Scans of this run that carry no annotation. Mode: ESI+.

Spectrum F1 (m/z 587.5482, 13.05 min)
strong (>30%): 587.5461
medium (5-30%): 89.0604 90.9772 133.0860 542.6338
weak (<5%): 149.8057 158.9643 210.1169

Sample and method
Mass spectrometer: Q Exactive
Run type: blank
Study: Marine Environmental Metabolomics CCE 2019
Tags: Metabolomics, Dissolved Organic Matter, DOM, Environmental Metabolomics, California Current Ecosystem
